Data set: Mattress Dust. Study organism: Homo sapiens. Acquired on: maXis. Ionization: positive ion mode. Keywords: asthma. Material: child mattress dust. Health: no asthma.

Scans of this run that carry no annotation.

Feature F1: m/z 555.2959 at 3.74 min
(166.0832,54) (555.2972,1000)

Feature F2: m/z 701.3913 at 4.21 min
(177.1081,17) (701.3912,1000)

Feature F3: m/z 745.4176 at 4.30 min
(745.4189,1000)

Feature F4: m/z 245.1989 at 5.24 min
(114.9573,76) (116.9514,52) (119.0821,66) (124.0884,55) (131.0876,47) (133.1000,64) (146.0987,57) (160.1243,58) (161.1279,87) (175.1456,140) (189.1375,177) (229.1684,161) (230.1719,123) (245.1978,1000)

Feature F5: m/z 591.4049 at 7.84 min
(589.3583,43) (591.4067,1000)

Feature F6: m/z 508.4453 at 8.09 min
(124.1099,27) (184.0726,24) (196.1315,129) (214.1419,179) (215.1423,31) (295.3069,625) (296.3107,117) (429.3144,589) (430.3180,110) (431.3203,31) (462.1498,37) (505.8188,32) (506.4286,34) (508.4455,1000)

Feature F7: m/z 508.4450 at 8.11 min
(124.1110,34) (196.1314,139) (214.1402,210) (215.1409,37) (295.3087,576) (296.3117,172) (429.3155,535) (430.3176,68) (431.3218,47) (508.4448,1000)

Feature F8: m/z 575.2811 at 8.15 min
(455.3327,88) (495.3394,53) (573.3440,56) (575.2824,1000)

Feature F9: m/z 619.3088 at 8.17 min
(499.3539,70) (500.3538,14) (539.3528,16) (619.3094,1000)

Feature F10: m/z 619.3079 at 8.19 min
(133.0882,56) (499.3557,153) (500.3648,73) (617.3741,42) (619.3065,1000)

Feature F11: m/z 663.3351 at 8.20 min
(543.3856,33) (544.3866,34) (583.3719,23) (663.3336,1000)

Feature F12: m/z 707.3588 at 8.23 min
(605.4267,70) (607.4250,50) (707.3585,1000)

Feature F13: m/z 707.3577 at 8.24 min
(587.3938,41) (605.4117,46) (607.4239,66) (707.3582,1000)

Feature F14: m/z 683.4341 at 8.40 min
(683.4349,1000)

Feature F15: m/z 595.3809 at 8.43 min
(509.2672,27) (595.3801,1000)

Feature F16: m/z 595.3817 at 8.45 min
(594.9238,23) (595.3783,1000)

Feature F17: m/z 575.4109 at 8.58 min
(575.4111,1000)

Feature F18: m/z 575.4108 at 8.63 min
(528.8683,13) (575.4108,1000)

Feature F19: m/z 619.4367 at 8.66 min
(619.4351,1000)

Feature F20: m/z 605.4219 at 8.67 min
(605.4210,1000)

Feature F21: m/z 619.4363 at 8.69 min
(619.4364,1000)

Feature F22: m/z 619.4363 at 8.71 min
(619.4354,1000)

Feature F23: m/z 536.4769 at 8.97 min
(209.1658,50) (227.1734,848) (228.1757,91) (310.3065,328) (311.3124,72) (536.4766,1000)

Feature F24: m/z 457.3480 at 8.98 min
(454.3332,49) (457.3457,1000)

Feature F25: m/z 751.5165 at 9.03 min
(751.5144,1000)

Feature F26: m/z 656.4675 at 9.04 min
(133.0838,60) (177.1134,74) (641.4798,45) (656.4675,1000)

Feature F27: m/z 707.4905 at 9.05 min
(707.4902,1000)

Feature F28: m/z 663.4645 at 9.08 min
(661.4048,8) (663.4650,1000)

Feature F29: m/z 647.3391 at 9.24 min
(527.3834,95) (568.3752,28) (647.3408,1000)

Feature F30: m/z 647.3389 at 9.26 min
(527.3897,53) (647.3383,1000)

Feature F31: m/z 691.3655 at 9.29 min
(571.4230,36) (691.3665,1000)

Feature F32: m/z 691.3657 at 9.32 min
(571.4161,53) (691.3626,1000)

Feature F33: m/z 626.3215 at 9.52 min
(625.3193,1000) (626.3223,435)

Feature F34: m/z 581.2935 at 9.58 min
(177.1067,33) (581.2944,1000)

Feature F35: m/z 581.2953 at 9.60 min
(133.0847,161) (177.1093,115) (329.2983,54) (371.2302,57) (581.2929,1000)

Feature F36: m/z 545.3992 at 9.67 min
(545.3995,1000)

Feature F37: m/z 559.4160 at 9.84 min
(309.2761,61) (559.4156,1000)

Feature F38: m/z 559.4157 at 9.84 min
(309.2757,117) (559.4180,1000)

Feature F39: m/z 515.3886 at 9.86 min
(515.3889,1000)

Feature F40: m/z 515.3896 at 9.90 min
(309.2787,45) (515.3896,1000)

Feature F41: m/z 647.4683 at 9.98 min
(144.0784,58) (647.4681,1000)

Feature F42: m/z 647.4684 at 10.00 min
(647.4685,1000)

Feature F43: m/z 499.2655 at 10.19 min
(142.9384,120) (419.3108,34) (420.3099,33) (496.3245,33) (499.2635,1000)

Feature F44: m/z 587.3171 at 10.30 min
(467.3682,107) (540.3522,50) (540.8652,61) (587.3177,1000)

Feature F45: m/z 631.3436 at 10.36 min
(511.3928,106) (551.3735,52) (631.3420,1000)

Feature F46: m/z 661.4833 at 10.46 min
(660.4495,36) (661.4845,1000)

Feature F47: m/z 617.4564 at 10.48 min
(615.4357,21) (617.4586,1000)

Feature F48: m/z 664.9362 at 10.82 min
(133.0839,102) (144.0762,233) (664.9358,1000)

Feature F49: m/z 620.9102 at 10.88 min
(144.0727,110) (166.0893,100) (177.1124,128) (620.9125,1000)

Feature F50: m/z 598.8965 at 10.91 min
(144.0768,97) (166.0867,103) (177.1111,153) (377.2196,124) (598.8965,1000)

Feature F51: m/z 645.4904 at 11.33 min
(645.4906,1000)

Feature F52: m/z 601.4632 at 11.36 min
(600.4365,7) (601.2379,6) (601.4634,1000)
